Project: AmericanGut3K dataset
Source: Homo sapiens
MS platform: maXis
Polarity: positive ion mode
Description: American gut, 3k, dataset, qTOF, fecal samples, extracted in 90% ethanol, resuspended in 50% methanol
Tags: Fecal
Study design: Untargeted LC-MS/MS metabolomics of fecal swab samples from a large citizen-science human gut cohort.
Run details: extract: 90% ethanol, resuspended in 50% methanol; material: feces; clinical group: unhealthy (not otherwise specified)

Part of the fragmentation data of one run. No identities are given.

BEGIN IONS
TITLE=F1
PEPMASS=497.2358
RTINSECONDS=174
437.2348 7
495.2422 100
497.2353 61
END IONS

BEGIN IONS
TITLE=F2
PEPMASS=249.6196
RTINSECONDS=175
100.9895 8
124.9918 7
139.0541 6
145.0191 17
161.0666 32
163.0270 26
163.0639 7
174.0738 16
181.0388 8
183.0780 19
189.0433 35
196.0887 8
205.0935 33
207.0527 37
225.0707 5
227.1048 100
229.1041 9
233.0723 33
END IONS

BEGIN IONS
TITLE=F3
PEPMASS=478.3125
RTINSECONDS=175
89.0601 31
133.0863 36
177.1125 23
221.1384 7
265.1652 5
415.2545 3
459.2802 100
460.2836 25
461.2862 5
476.3068 55
END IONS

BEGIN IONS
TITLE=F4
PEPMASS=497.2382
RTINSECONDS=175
437.2359 12
438.2395 3
495.2413 100
497.2383 14
END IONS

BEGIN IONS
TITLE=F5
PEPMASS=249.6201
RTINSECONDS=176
87.0457 5
89.0595 16
97.0225 7
145.0164 17
146.0238 5
161.0645 16
163.0274 12
182.0721 5
183.0796 20
189.0420 29
205.0876 19
206.0946 5
207.0523 31
219.1058 7
227.1062 100
228.1115 7
229.1120 7
233.0688 18
END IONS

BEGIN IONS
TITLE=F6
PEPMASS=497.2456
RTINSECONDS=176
437.2365 11
495.2412 100
497.2415 8
END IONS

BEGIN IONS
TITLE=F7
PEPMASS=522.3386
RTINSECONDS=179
87.0445 3
89.0599 32
133.0865 38
177.1127 21
221.1385 9
265.1656 4
271.1316 4
309.1906 5
459.2802 3
503.3068 100
504.3100 25
505.3119 6
520.3335 93
522.3384 5
END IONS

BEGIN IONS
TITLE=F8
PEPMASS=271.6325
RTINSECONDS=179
145.0185 18
161.0658 38
163.0264 24
174.0716 11
183.0783 22
189.0431 26
196.0860 19
204.0843 8
205.0923 11
207.0547 41
218.1003 8
227.1048 37
233.0715 65
234.0725 9
249.1187 100
251.0801 32
252.0889 7
259.0825 8
END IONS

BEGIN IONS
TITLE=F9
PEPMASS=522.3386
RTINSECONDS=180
89.0600 31
133.0864 37
177.1127 21
221.1389 8
265.1649 5
271.1308 5
309.1917 4
503.3065 100
504.3097 24
505.3122 5
520.3330 95
522.3386 6
END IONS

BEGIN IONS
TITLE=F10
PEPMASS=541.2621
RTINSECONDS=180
481.2601 5
539.2673 87
541.2630 100
END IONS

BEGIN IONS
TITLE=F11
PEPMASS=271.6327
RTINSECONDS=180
89.0588 6
139.0521 12
145.0174 27
161.0662 20
163.0254 12
174.0723 8
183.0815 18
189.0440 25
196.0868 16
205.0907 12
207.0549 36
218.0990 17
227.1066 37
233.0704 47
240.1103 7
249.1176 100
251.0810 28
259.0845 6
END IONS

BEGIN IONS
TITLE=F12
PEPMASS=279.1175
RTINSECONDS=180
86.0964 17
120.0798 15
138.0321 33
139.0532 6
147.0379 39
160.0481 31
160.9940 6
162.9936 6
182.0607 22
203.0786 8
204.0716 20
205.0160 14
205.0877 9
226.0882 7
249.0398 16
257.1053 8
275.1036 8
279.1172 100
END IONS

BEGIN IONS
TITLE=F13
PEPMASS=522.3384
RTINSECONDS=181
89.0599 41
133.0864 42
177.1126 20
221.1388 7
265.1646 5
309.1912 3
459.2804 3
503.3061 100
504.3104 22
505.3113 5
520.3324 88
522.3376 5
END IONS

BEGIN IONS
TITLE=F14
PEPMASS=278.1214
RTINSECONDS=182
120.0764 16
130.0620 8
136.0848 11
139.0501 16
146.0413 25
147.0380 21
149.0208 11
167.9897 12
168.0591 9
170.0494 10
181.0630 18
182.0607 10
183.0742 9
203.9339 11
218.1013 10
227.1013 13
251.0781 26
278.1227 100
END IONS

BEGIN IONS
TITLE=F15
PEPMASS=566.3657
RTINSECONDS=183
87.0444 3
89.0600 37
133.0865 37
177.1124 16
221.1385 5
309.1912 3
547.3327 70
548.3354 18
549.3369 4
564.3586 100
566.3640 6
END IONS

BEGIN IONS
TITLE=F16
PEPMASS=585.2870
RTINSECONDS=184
209.0905 1
273.1395 1
451.2207 1
582.3217 2
583.2935 27
585.2887 100
END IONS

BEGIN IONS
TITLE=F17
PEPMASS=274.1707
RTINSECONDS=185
80.0550 17
89.0594 89
102.0685 35
111.0747 13
131.0681 5
133.0859 100
134.0913 8
155.0976 9
164.1037 5
171.0049 4
177.1121 25
199.1288 4
213.0584 5
221.1395 8
234.1603 4
242.1322 4
251.0786 5
256.1165 4
END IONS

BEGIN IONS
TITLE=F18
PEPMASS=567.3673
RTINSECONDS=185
87.0443 4
89.0599 47
133.0864 47
134.0898 4
177.1125 22
221.1387 9
265.1649 4
293.1444 5
309.1915 4
547.3328 77
548.3358 34
549.3376 8
564.3593 100
565.3623 47
END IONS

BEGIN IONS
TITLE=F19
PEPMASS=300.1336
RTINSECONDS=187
115.0735 14
145.0152 16
147.0390 25
152.0582 16
159.1228 17
161.1328 16
168.0518 17
177.0438 17
181.0642 10
203.0800 16
205.0973 14
207.0566 17
225.0910 13
235.0893 13
241.0841 10
249.1148 12
277.0933 21
300.1350 100
END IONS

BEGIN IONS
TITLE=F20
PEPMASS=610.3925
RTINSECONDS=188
89.0601 23
133.0865 24
177.1126 10
221.1384 3
591.3594 44
592.3618 15
593.3670 3
608.3855 100
610.3915 7
END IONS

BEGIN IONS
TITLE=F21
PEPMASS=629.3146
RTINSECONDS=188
130.9841 1
175.0051 1
204.0111 1
205.0919 1
279.1164 1
293.1488 1
315.1631 2
315.6589 2
332.1447 1
349.1687 1
407.1153 1
463.9017 1
465.0469 1
553.9147 1
584.2973 1
613.4433 1
627.3199 18
629.3132 100
END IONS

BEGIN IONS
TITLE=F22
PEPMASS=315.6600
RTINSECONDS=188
89.0599 16
133.0854 12
145.0185 13
161.0650 9
163.0298 9
166.0912 12
188.1056 8
189.0436 17
207.0542 23
218.0999 13
233.0703 22
240.1134 10
249.1194 7
251.0832 19
271.1364 7
277.0957 17
293.1447 32
315.6598 100
END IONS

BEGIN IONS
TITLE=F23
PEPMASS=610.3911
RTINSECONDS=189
89.0601 20
133.0863 24
177.1125 12
221.1389 4
591.3591 48
592.3622 15
593.3626 3
608.3857 100
610.3914 8
END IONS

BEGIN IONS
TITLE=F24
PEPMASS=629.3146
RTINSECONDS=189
315.1580 2
627.3189 44
629.3142 100
END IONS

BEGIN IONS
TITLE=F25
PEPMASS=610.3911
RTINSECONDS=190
89.0602 16
133.0865 19
177.1126 11
221.1390 4
591.3593 44
592.3624 14
608.3855 100
610.3906 7
END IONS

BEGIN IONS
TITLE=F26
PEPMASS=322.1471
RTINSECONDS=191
146.0419 8
147.0389 8
156.0823 8
159.0331 10
159.0555 8
160.0483 8
168.0535 14
182.0613 14
188.1048 17
195.0918 9
203.0787 18
205.0902 9
219.0284 8
236.0849 8
243.1001 8
273.0841 9
293.0714 9
322.1485 100
END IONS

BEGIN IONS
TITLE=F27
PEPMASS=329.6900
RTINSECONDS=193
89.0598 100
90.0632 9
122.0630 5
133.0862 62
134.0932 4
144.0786 61
145.0819 4
166.0900 57
173.0824 4
177.1124 20
188.1043 29
210.1182 7
221.1402 12
232.1364 4
283.1757 6
END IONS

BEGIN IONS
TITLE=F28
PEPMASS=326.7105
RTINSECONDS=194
80.0551 8
87.0430 7
89.0598 100
102.0677 10
124.0811 10
133.0861 59
136.0760 10
144.0779 10
146.0946 11
155.0992 19
164.0716 26
166.0907 20
177.1125 47
182.0811 35
188.1030 12
199.1263 9
221.1386 11
318.1987 10
END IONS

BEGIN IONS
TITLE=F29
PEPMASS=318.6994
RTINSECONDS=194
80.0547 15
89.0599 100
90.0646 7
102.0680 18
111.0749 3
124.0820 17
131.0723 3
133.0860 68
146.0944 9
155.0989 17
159.0928 5
177.1134 41
199.1270 7
221.1375 4
283.1772 3
END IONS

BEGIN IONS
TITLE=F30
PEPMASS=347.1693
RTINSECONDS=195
80.0535 12
89.0605 65
101.9814 7
102.0673 22
124.0823 13
133.0860 43
146.0941 7
155.0984 17
177.1142 33
190.1189 5
199.1246 13
221.1376 23
243.1526 6
295.1050 10
331.1028 5
340.2116 19
340.7081 5
347.1694 100
END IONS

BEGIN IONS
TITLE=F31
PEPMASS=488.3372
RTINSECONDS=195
116.0161 4
119.0880 7
128.0782 5
153.0277 6
160.1216 6
162.1141 5
171.0694 7
182.1109 4
185.1015 4
199.1493 6
224.1545 4
274.2313 5
320.0993 4
456.2323 5
470.3374 4
481.2119 5
486.1980 4
488.3365 100
END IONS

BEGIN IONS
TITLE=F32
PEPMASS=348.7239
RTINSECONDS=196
80.0553 8
87.0438 5
89.0599 100
102.0673 13
124.0816 8
133.0863 91
134.0913 7
144.0770 21
146.0945 7
155.0998 22
166.0913 17
177.1127 55
178.1158 7
188.1034 8
199.1261 17
221.1400 18
265.1641 6
340.2078 15
END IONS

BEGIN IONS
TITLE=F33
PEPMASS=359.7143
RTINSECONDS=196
80.0554 7
89.0599 100
90.0629 10
133.0861 86
134.0896 8
144.0772 38
166.0900 55
177.1133 36
188.1043 46
210.1170 31
218.0974 7
232.1297 20
233.0695 15
251.0816 8
254.1414 10
277.0948 12
351.2026 38
351.7015 15
END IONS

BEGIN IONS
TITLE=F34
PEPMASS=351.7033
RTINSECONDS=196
89.0599 100
131.0707 4
133.0857 51
134.0900 8
144.0775 54
166.0906 55
177.1119 29
178.1119 4
188.1045 25
210.1173 10
221.1402 8
222.1458 3
232.1315 7
265.1641 6
283.1735 4
END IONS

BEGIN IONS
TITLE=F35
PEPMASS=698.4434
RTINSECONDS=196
87.0447 4
89.0599 28
133.0865 31
177.1126 13
679.4116 28
680.4135 9
696.4374 100
698.4428 11
END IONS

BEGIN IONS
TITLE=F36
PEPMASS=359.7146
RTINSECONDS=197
89.0598 100
133.0858 55
144.0777 45
166.0912 52
177.1135 18
188.1045 39
189.0442 6
207.0551 7
210.1169 18
218.1001 5
221.1415 10
232.1301 15
233.0733 6
254.1442 9
277.0953 8
337.1682 12
351.2013 39
351.7035 10
END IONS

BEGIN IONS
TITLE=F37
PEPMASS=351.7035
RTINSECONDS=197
87.0441 5
89.0598 100
122.0654 5
133.0862 60
134.0905 4
144.0782 52
166.0915 58
177.1111 21
178.1174 3
188.1044 37
210.1162 15
221.1387 7
232.1295 4
265.1662 5
END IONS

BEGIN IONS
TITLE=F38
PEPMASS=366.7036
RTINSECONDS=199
87.0482 44
89.0598 88
103.0752 59
133.0539 26
133.0844 90
144.0590 26
168.0451 31
173.0794 26
180.0692 46
181.0612 45
195.0910 100
204.0723 33
205.0178 35
217.1058 28
235.1082 33
243.1517 31
300.0085 28
349.1993 38
END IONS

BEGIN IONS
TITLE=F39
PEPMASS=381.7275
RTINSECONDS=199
89.0600 100
133.0862 88
144.0771 46
155.0995 10
166.0912 55
177.1126 48
188.1036 57
210.1166 32
221.1383 15
232.1300 22
254.1420 14
276.1551 8
359.1868 8
362.2259 20
362.7258 15
373.2147 63
373.7162 15
374.2178 7
END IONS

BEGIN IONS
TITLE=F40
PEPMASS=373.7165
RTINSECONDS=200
89.0597 100
90.0649 7
91.0662 3
102.0676 5
122.0649 3
131.0714 4
133.0864 64
134.0908 6
144.0777 45
155.0990 4
166.0904 46
177.1119 17
188.1038 34
210.1176 13
217.1068 3
221.1383 8
232.1316 5
265.1673 4
END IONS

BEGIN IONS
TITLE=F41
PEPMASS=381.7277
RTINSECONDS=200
89.0603 100
102.0691 6
133.0867 81
134.0902 8
144.0776 41
166.0912 54
177.1121 38
188.1038 51
199.1273 8
210.1178 30
221.1401 17
232.1294 23
254.1440 15
362.2228 15
362.7250 10
373.2133 54
373.7160 21
374.2166 8
END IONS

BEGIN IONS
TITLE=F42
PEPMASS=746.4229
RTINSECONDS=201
725.4468 2
742.4686 2
743.4727 3
746.4222 100
END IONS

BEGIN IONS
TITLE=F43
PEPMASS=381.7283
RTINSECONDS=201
89.0601 100
90.0636 7
133.0856 63
144.0771 39
155.0974 7
166.0901 42
177.1126 35
188.1042 52
199.1220 8
210.1172 34
221.1390 15
232.1281 19
265.1627 8
276.1551 12
362.2241 15
362.7265 14
373.2148 54
373.7191 17
END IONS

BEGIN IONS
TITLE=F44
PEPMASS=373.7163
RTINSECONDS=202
89.0592 100
90.0602 8
133.0859 78
134.0849 7
144.0788 67
166.0901 44
175.0967 7
177.1121 32
188.1043 54
189.1067 14
210.1172 20
217.1039 7
222.1422 9
232.1272 8
254.1571 7
298.1408 7
332.0850 7
348.0074 8
END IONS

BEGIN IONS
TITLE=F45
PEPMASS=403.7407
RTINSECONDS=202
89.0602 100
133.0861 93
144.0788 42
166.0908 51
177.1135 44
188.1043 38
199.1273 8
210.1182 37
221.1409 29
232.1304 21
243.1525 12
254.1424 12
276.1555 8
373.2141 10
384.2420 21
384.7376 12
395.2283 58
395.7299 28
END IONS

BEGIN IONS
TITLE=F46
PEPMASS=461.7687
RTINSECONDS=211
80.0558 6
89.0597 100
102.0675 9
124.0817 6
133.0864 98
134.0901 6
144.0777 23
155.0994 10
166.0898 33
175.0998 6
177.1123 56
188.1041 24
199.1264 12
210.1183 29
221.1387 19
232.1321 9
254.1450 13
265.1645 9
END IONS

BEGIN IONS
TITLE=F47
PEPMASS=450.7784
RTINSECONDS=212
80.0546 13
89.0599 84
90.0653 6
102.0683 15
107.0721 5
124.0814 12
133.0866 100
134.0889 12
146.0936 12
155.0998 40
168.1113 6
175.0976 8
177.1130 67
178.1141 6
199.1268 26
221.1380 24
243.1533 20
265.1690 9
END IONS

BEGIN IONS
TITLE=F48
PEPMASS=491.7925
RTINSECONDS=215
80.0556 13
89.0600 100
90.0630 11
103.0406 9
133.0862 97
144.0789 23
166.0907 37
177.1121 64
188.1053 29
210.1191 28
221.1402 40
232.1277 20
254.1441 18
265.1613 10
276.1564 11
480.7994 14
483.2831 50
483.7842 41
END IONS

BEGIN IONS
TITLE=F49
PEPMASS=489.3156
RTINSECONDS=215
89.0597 100
90.0651 10
103.0405 28
133.0864 90
144.0787 29
166.0934 27
173.0787 12
177.1122 63
188.1024 20
210.1153 23
221.1392 33
232.1320 20
265.1653 13
480.7982 12
481.3041 13
483.2834 35
487.2631 19
487.7606 12
END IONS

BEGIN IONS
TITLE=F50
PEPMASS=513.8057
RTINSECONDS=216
89.0602 100
133.0865 83
144.0794 14
166.0910 20
177.1118 41
188.1044 28
210.1204 23
221.1398 29
232.1315 24
254.1432 19
276.1542 11
320.1886 9
494.3019 15
502.8211 14
505.2933 65
505.7991 20
506.2951 15
513.8064 42
END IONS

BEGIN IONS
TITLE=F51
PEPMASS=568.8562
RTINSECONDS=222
87.0424 6
89.0600 83
133.0862 100
144.0755 5
166.0884 7
175.0951 8
177.1125 46
188.1046 13
199.1291 6
210.1157 14
221.1403 32
232.1308 16
243.1541 17
254.1415 11
265.1659 13
560.3411 6
567.2991 50
568.8525 8
END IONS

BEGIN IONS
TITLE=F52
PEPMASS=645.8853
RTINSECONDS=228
89.0600 49
133.0858 60
144.0784 11
166.0928 9
175.0988 8
177.1127 39
188.1020 8
221.1379 13
254.1428 10
634.8954 33
635.3929 17
635.9108 8
637.3736 26
637.8665 23
638.3727 8
643.4100 38
643.9067 19
645.8875 100
END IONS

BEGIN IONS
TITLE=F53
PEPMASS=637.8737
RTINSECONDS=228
80.0545 13
89.0600 58
90.0633 8
102.0676 9
124.0807 9
133.0860 100
177.1141 62
188.0997 8
199.1259 12
221.1386 33
230.1543 8
243.1487 10
254.1446 8
265.1672 7
298.1720 10
626.3900 7
635.3987 10
637.8766 7
END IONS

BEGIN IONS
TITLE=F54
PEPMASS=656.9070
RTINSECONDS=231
89.0602 99
133.0867 100
134.0912 11
155.0994 23
175.0948 11
177.1123 74
199.1260 17
221.1378 48
232.1332 20
243.1572 12
254.1446 20
265.1718 19
276.1559 22
283.1818 13
648.3910 11
653.3818 13
655.3658 11
656.9041 41
END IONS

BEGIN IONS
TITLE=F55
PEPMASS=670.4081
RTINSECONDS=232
80.0542 10
87.0422 13
89.0593 97
90.0631 9
102.0667 14
124.0824 13
133.0860 100
177.1127 65
199.1254 23
221.1399 41
243.1579 17
265.1657 39
309.1891 15
659.3864 11
663.8875 9
664.3954 12
667.9020 21
668.3995 19
END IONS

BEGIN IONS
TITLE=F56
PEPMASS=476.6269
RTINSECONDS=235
80.0539 20
87.0462 8
89.0603 85
102.0688 38
117.0915 15
124.0816 49
131.0707 7
133.0860 100
144.0781 12
146.0952 19
155.0992 39
168.0577 7
175.0947 10
177.1134 71
199.1285 25
221.1398 19
265.1685 9
371.2293 7
END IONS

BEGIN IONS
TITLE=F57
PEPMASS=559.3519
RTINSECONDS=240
89.0612 11
133.0873 16
177.1130 5
197.1175 3
215.1284 100
216.1324 9
259.1548 12
303.1826 11
347.2074 6
523.3105 22
524.3149 5
541.3249 27
542.3250 10
557.3093 12
557.6444 6
559.3518 17
END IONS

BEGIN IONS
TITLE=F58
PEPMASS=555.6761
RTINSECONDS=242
80.0545 22
89.0598 100
102.0683 37
124.0818 27
131.0699 15
133.0859 77
134.0911 17
155.0971 23
166.0919 17
168.1081 17
177.1123 60
188.1044 18
199.1248 36
210.1194 16
215.1296 64
221.1430 35
243.1520 26
265.1559 14
END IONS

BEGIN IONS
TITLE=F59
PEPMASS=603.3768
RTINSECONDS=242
87.0443 3
89.0599 10
133.0861 9
197.1187 5
215.1286 100
216.1315 16
259.1535 11
303.1833 11
347.2098 6
391.2335 4
567.3443 16
568.3389 4
585.3458 17
586.3454 6
601.3286 4
603.3749 23
END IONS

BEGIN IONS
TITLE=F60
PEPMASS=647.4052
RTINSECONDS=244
89.0598 14
133.0865 9
177.1129 4
197.1188 8
215.1288 100
216.1317 14
217.1324 5
259.1557 17
303.1805 15
347.2094 5
611.3654 12
612.3626 7
629.3746 15
630.3816 5
647.4047 33
END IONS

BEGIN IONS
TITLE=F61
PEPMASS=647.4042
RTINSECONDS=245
89.0598 9
115.0747 4
133.0861 14
177.1138 4
197.1201 6
215.1284 100
216.1309 15
241.1430 5
259.1560 20
303.1824 10
347.2063 4
611.3633 13
612.3618 3
629.3774 15
630.3810 6
647.4037 33
END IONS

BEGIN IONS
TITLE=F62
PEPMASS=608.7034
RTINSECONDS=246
80.0541 21
87.0428 14
89.0604 100
102.0666 22
117.0927 11
124.0798 25
131.0737 12
133.0874 72
146.0948 19
168.1096 11
177.1134 55
180.0996 18
199.1242 27
221.1365 18
243.1439 12
265.1665 11
301.1532 12
303.1686 17
END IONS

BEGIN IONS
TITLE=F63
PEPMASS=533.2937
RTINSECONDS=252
87.0427 10
89.0594 26
102.0673 22
111.0781 6
124.0822 14
131.0656 6
133.0844 26
146.0960 8
155.1023 9
168.1092 6
175.0960 10
177.1116 16
221.1359 12
474.2817 8
493.2596 6
530.3419 6
531.3739 6
533.2926 100
END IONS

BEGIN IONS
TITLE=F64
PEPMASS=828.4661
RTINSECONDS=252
89.0619 5
98.1016 5
177.1139 6
215.1304 13
216.1341 13
218.8790 5
246.0905 5
281.1747 5
301.1307 5
304.1876 5
521.7376 5
639.3578 6
779.2348 5
822.4373 5
824.5200 9
825.5270 5
826.5036 6
828.4615 100
END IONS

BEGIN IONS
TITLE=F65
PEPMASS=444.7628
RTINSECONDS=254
89.0572 5
117.0915 9
133.0867 6
149.0231 5
193.0502 6
197.1175 5
215.1294 15
237.0757 12
271.2051 12
369.1834 5
383.2148 9
425.3122 5
426.3026 8
427.2713 5
427.7467 10
428.3172 100
429.3206 21
442.3107 6
END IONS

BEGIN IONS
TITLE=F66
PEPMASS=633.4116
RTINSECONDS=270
133.0873 7
197.1295 9
199.1459 8
200.1261 10
243.1551 21
245.1494 7
246.1318 14
388.2821 44
389.2939 14
472.3217 8
490.3208 7
497.3663 9
543.3865 23
587.4272 9
607.3221 9
630.3958 10
631.4025 11
633.4108 100
END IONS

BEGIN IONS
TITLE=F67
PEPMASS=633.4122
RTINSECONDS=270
133.0884 8
182.1209 6
200.1291 12
227.1418 8
243.1625 10
246.1327 11
388.2882 68
389.2862 24
390.2910 7
412.2840 7
454.2946 12
484.2939 9
490.3160 12
497.3721 6
543.3781 29
544.3819 23
588.4160 8
633.4136 100
END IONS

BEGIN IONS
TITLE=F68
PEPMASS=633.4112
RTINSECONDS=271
182.1236 2
200.1305 6
228.1245 5
246.1332 11
254.1458 5
301.2109 3
353.2450 2
388.2241 3
388.2853 47
389.2866 8
442.2913 4
443.2795 4
472.3050 2
543.3787 22
544.3896 5
630.3977 3
631.3641 4
633.4114 100
END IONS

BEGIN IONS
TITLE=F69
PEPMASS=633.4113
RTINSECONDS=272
89.0618 7
133.0858 8
183.1243 8
197.1278 9
200.1291 10
228.1294 7
246.1369 8
388.2856 85
389.2869 13
390.2851 6
442.3051 7
454.2692 8
454.3049 7
543.3863 31
544.3818 8
587.4038 8
631.2064 7
633.4125 100
END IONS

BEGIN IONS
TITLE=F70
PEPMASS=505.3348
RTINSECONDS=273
171.1411 6
185.1327 3
189.1675 3
199.1221 3
201.1413 3
213.1681 4
219.1716 3
221.1545 4
231.0386 4
250.1752 3
320.1794 4
444.3195 7
446.1866 3
455.1584 3
458.6883 3
486.3246 4
503.8239 3
505.3351 100
END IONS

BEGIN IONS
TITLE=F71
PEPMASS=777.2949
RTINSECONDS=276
96.0531 13
143.1077 12
147.1084 11
178.1232 16
206.0156 11
283.1775 12
365.1726 14
390.1582 11
401.9076 12
425.1851 14
430.1181 12
557.1369 11
595.3525 17
660.2207 13
757.4596 14
774.3501 11
774.4241 23
777.2946 100
END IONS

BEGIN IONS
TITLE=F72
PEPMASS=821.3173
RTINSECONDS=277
113.0595 12
133.0874 10
137.0312 8
263.1793 7
291.1719 9
430.1272 19
431.1310 10
456.2682 9
566.9071 8
609.3464 7
656.2657 8
722.9271 8
751.6950 7
762.7863 7
800.3274 7
818.3824 10
819.4156 9
821.3240 100
END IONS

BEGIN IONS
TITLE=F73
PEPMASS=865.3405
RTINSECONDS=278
87.0444 9
89.0607 16
116.0658 7
157.0068 9
158.1134 9
353.2263 8
385.0898 15
386.0963 9
394.1371 7
431.1324 8
535.0164 8
718.0858 8
801.2857 8
861.3749 10
861.4175 12
862.4279 15
863.3941 11
865.3422 100
END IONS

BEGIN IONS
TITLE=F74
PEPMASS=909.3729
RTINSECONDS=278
144.0939 7
159.1153 7
190.1072 7
361.9571 7
385.0934 8
416.2431 7
430.1237 11
540.7183 8
623.3048 7
626.3392 7
728.8148 7
744.2134 8
749.3260 8
866.3644 9
905.4250 8
906.4133 8
907.1786 7
909.3702 100
END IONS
